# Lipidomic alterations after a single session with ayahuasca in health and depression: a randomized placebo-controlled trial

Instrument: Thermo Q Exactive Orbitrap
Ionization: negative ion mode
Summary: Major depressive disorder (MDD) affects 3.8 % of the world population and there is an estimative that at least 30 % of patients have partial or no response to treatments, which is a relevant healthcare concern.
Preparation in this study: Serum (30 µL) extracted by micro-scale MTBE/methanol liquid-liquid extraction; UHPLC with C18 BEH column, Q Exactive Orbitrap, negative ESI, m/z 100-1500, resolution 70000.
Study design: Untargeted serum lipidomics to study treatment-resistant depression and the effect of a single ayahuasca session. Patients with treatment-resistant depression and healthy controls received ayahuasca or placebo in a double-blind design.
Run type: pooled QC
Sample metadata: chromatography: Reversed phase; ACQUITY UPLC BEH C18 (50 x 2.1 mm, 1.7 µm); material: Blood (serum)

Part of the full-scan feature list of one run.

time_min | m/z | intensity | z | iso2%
8.22 | 229.1442 | 1.4e5 | - | -
8.22 | 413.2205 | 1.3e5 | - | -
8.22 | 474.8533 | 1.3e5 | - | -
8.22 | 441.0179 | 1.3e5 | - | -
8.22 | 241.1809 | 1.2e5 | - | -
8.23 | 445.2662 | 2.6e5 | - | -
8.23 | 660.5531 | 2.1e5 | - | -
8.23 | 418.3251 | 2.0e5 | - | -
8.23 | 665.3164 | 1.5e5 | - | -
8.23 | 588.3067 | 1.4e5 | - | -
8.23 | 485.3069 | 1.4e5 | - | -
8.23 | 333.1554 | 1.3e5 | - | -
8.23 | 162.0196 | 1.0e5 | - | -
8.24 | 543.3198 | 1.6e5 | - | -
8.24 | 475.2533 | 1.3e5 | - | -
8.24 | 159.1025 | 1.3e5 | - | -
8.24 | 188.8974 | 9.7e4 | - | -
8.25 | 763.5875 | 2.0e5 | - | -
8.25 | 793.5682 | 1.8e5 | - | -
8.25 | 563.2812 | 1.7e5 | - | -
8.26 | 256.9461 | 1.5e5 | - | -
8.26 | 209.0043 | 1.4e5 | - | -
8.26 | 418.9137 | 1.3e5 | - | -
8.27 | 833.5193 | 2.9e5 | - | -
8.27 | 155.0713 | 2.2e5 | - | -
8.27 | 159.9756 | 2.1e5 | - | -
8.27 | 397.3315 | 1.8e5 | - | -
8.27 | 393.1707 | 1.8e5 | - | -
8.27 | 284.0304 | 1.7e5 | - | -
8.27 | 239.1286 | 1.7e5 | - | -
8.27 | 561.4507 | 1.5e5 | - | -
8.27 | 213.0153 | 1.5e5 | - | -
8.27 | 671.2971 | 1.4e5 | - | -
8.27 | 463.3280 | 1.3e5 | - | -
8.27 | 255.1238 | 1.2e5 | - | -
8.29 | 542.3206 | 3.5e5 | - | -
8.29 | 216.9944 | 2.1e5 | - | -
8.29 | 271.2280 | 1.7e5 | - | -
8.29 | 375.1665 | 1.7e5 | - | -
8.29 | 625.2869 | 1.6e5 | - | -
8.29 | 361.1867 | 1.5e5 | - | -
8.29 | 112.0015 | 1.4e5 | - | -
8.29 | 187.1339 | 1.4e5 | - | -
8.29 | 331.1762 | 1.4e5 | - | -
8.29 | 314.9804 | 1.3e5 | - | -
8.29 | 249.1497 | 9.8e4 | - | -
8.30 | 379.2520 | 2.9e5 | - | -
8.30 | 126.9050 | 2.4e5 | - | -
8.30 | 421.2996 | 2.0e5 | - | -
8.30 | 415.2328 | 1.7e5 | - | -
8.30 | 168.0196 | 1.5e5 | - | -
8.30 | 633.4940 | 1.5e5 | - | -
8.30 | 112.9823 | 1.4e5 | - | -
8.30 | 116.9209 | 1.4e5 | - | -
8.31 | 487.2092 | 2.3e5 | - | -
8.31 | 264.9462 | 1.8e5 | - | -
8.31 | 298.2467 | 1.6e5 | - | -
8.31 | 393.2672 | 1.5e5 | - | -
8.31 | 345.1554 | 1.4e5 | - | -
8.32 | 465.0338 | 4.1e5 | 1 | -
8.32 | 137.0274 | 3.9e5 | - | -
8.32 | 141.0112 | 3.5e5 | - | -
8.32 | 434.9324 | 1.5e5 | - | -
8.32 | 126.9871 | 1.1e5 | - | -
8.33 | 465.4303 | 4.7e5 | - | -
8.33 | 242.2206 | 3.2e5 | - | -
8.33 | 253.2173 | 3.1e5 | - | -
8.33 | 211.1339 | 1.8e5 | - | -
8.33 | 127.0400 | 1.8e5 | - | -
8.33 | 449.0990 | 1.2e5 | - | -
8.33 | 347.1711 | 1.2e5 | - | -
8.35 | 100.9336 | 2.8e5 | - | -
8.35 | 778.5878 | 1.8e5 | - | -
8.35 | 845.6740 | 1.7e5 | - | -
8.35 | 257.1030 | 1.6e5 | - | -
8.35 | 817.5786 | 1.5e5 | - | -
8.35 | 215.1289 | 1.4e5 | - | -
8.35 | 149.0094 | 1.2e5 | - | -
8.36 | 202.0296 | 2.0e5 | - | -
8.36 | 257.2395 | 1.9e5 | - | -
8.36 | 276.9431 | 1.6e5 | - | -
8.36 | 268.9012 | 1.4e5 | - | -
8.37 | 438.2773 | 1.9e5 | - | -
8.37 | 509.3494 | 1.9e5 | - | -
8.37 | 186.1134 | 1.9e5 | - | -
8.37 | 234.1579 | 1.9e5 | - | -
8.37 | 336.9099 | 1.9e5 | - | -
8.38 | 224.0233 | 2.3e5 | - | -
8.38 | 113.0608 | 2.0e5 | - | -
8.38 | 407.1864 | 1.3e5 | - | -
8.40 | 201.0769 | 1.4e5 | - | -
8.40 | 241.1446 | 1.4e5 | - | -
8.41 | 171.0662 | 1.3e5 | - | -
8.41 | 213.1133 | 1.2e5 | - | -
8.42 | 465.0474 | 3.8e5 | - | -
8.42 | 180.0666 | 1.9e5 | - | -
8.42 | 301.0771 | 1.7e5 | - | -
8.42 | 287.0446 | 1.5e5 | - | -
8.43 | 465.5809 | 4.5e5 | - | -
8.43 | 248.0798 | 2.0e5 | - | -
8.43 | 431.2283 | 1.9e5 | - | -
8.43 | 390.2959 | 1.4e5 | - | -
8.43 | 301.0108 | 1.4e5 | - | -
8.43 | 345.2280 | 1.2e5 | - | -
8.44 | 357.1916 | 2.5e5 | - | -
8.44 | 592.3203 | 2.3e5 | - | -
8.44 | 375.2027 | 1.7e5 | - | -
8.44 | 285.0263 | 1.6e5 | - | -
8.44 | 134.8649 | 1.6e5 | - | -
8.44 | 294.1791 | 1.5e5 | - | -
8.44 | 178.0953 | 1.5e5 | - | -
8.44 | 341.1958 | 1.4e5 | - | -
8.44 | 229.1079 | 1.4e5 | - | -
8.44 | 116.9208 | 1.4e5 | - | -
8.44 | 301.1294 | 1.1e5 | - | -
8.45 | 503.2133 | 4.6e5 | 1 | -
8.45 | 545.2831 | 4.2e5 | - | -
8.45 | 846.6184 | 3.7e5 | - | -
8.45 | 506.2430 | 3.4e5 | - | -
8.45 | 509.3587 | 3.3e5 | - | -
8.45 | 605.2506 | 2.7e5 | - | -
8.45 | 336.9641 | 2.2e5 | - | -
8.45 | 411.3484 | 2.0e5 | - | -
8.45 | 141.0615 | 1.8e5 | - | -
8.45 | 283.1551 | 1.8e5 | - | -
8.45 | 466.5764 | 1.8e5 | - | -
8.45 | 447.3344 | 1.6e5 | - | -
8.45 | 312.2986 | 1.6e5 | - | -
8.47 | 481.2222 | 3.4e5 | - | -
8.47 | 492.2466 | 3.3e5 | - | -
8.47 | 675.5412 | 3.1e5 | - | -
8.47 | 116.9285 | 2.7e5 | - | -
8.47 | 640.2651 | 1.9e5 | - | -
8.47 | 329.1604 | 1.8e5 | - | -
8.47 | 448.2910 | 1.7e5 | - | -
8.47 | 433.3160 | 1.6e5 | - | -
8.47 | 694.2475 | 1.5e5 | - | -
8.48 | 487.2896 | 3.7e5 | - | -
8.48 | 466.2650 | 2.3e5 | - | -
8.48 | 480.2255 | 2.2e5 | - | -
8.48 | 543.3206 | 2.2e5 | - | -
8.48 | 323.2204 | 2.2e5 | - | -
8.48 | 239.1288 | 2.1e5 | - | -
8.49 | 537.4877 | 3.0e5 | - | -
8.49 | 370.8690 | 2.3e5 | - | -
8.49 | 551.3427 | 2.0e5 | - | -
8.49 | 125.0432 | 1.6e5 | - | -
8.50 | 381.3374 | 3.4e5 | - | -
8.50 | 267.2329 | 2.5e5 | - | -
8.50 | 273.1343 | 2.2e5 | - | -
8.50 | 274.9620 | 1.9e5 | - | -
8.50 | 283.1914 | 1.7e5 | - | -
8.50 | 361.1866 | 1.6e5 | - | -
8.50 | 300.2628 | 1.6e5 | - | -
8.51 | 663.5293 | 2.9e5 | - | -
8.51 | 264.9462 | 1.5e5 | - | -
8.53 | 465.5673 | 4.1e5 | - | -
8.53 | 593.5151 | 2.6e5 | - | -
8.53 | 125.0972 | 2.0e5 | - | -
8.53 | 367.2610 | 1.7e5 | - | -
8.53 | 766.2887 | 1.5e5 | - | -
8.54 | 203.0293 | 2.1e5 | - | -
8.54 | 146.0247 | 2.0e5 | - | -
8.54 | 393.2672 | 1.8e5 | - | -
8.54 | 405.2131 | 1.6e5 | - | -
8.54 | 423.2598 | 1.4e5 | - | -
8.55 | 358.9455 | 2.5e5 | - | -
8.55 | 495.3176 | 2.0e5 | - | -
8.55 | 841.5770 | 1.7e5 | - | -
8.56 | 542.3004 | 3.7e5 | - | -
8.56 | 407.2652 | 3.5e5 | - | -
8.56 | 202.0294 | 3.5e5 | - | -
8.56 | 913.5556 | 1.9e5 | - | -
8.56 | 227.1652 | 1.9e5 | - | -
8.56 | 375.1662 | 1.1e5 | - | -
8.58 | 717.4622 | 3.0e5 | - | -
8.58 | 298.1565 | 2.7e5 | - | -
8.58 | 217.1080 | 1.9e5 | - | -
8.58 | 317.1968 | 1.5e5 | - | -
8.58 | 229.1443 | 1.4e5 | - | -
8.59 | 137.0275 | 4.7e5 | - | -
8.59 | 465.3611 | 4.5e5 | - | -
8.59 | 840.5760 | 3.0e5 | - | -
8.59 | 446.2605 | 2.4e5 | - | -
8.59 | 331.1396 | 2.3e5 | - | -
8.59 | 745.4926 | 2.1e5 | - | -
8.59 | 259.1552 | 1.7e5 | - | -
8.59 | 216.9174 | 1.7e5 | - | -
8.60 | 391.3157 | 4.6e5 | - | -
8.60 | 497.3156 | 4.0e5 | - | -
8.60 | 789.6128 | 2.7e5 | - | -
8.60 | 373.1862 | 2.3e5 | - | -
8.60 | 118.9182 | 2.3e5 | - | -
8.60 | 203.9907 | 2.2e5 | - | -
8.60 | 112.9824 | 1.8e5 | - | -
8.60 | 387.2029 | 1.8e5 | - | -
8.60 | 564.2770 | 1.6e5 | - | -
8.60 | 390.2969 | 1.5e5 | - | -
8.60 | 677.2908 | 1.5e5 | - | -
8.60 | 535.4713 | 1.3e5 | - | -
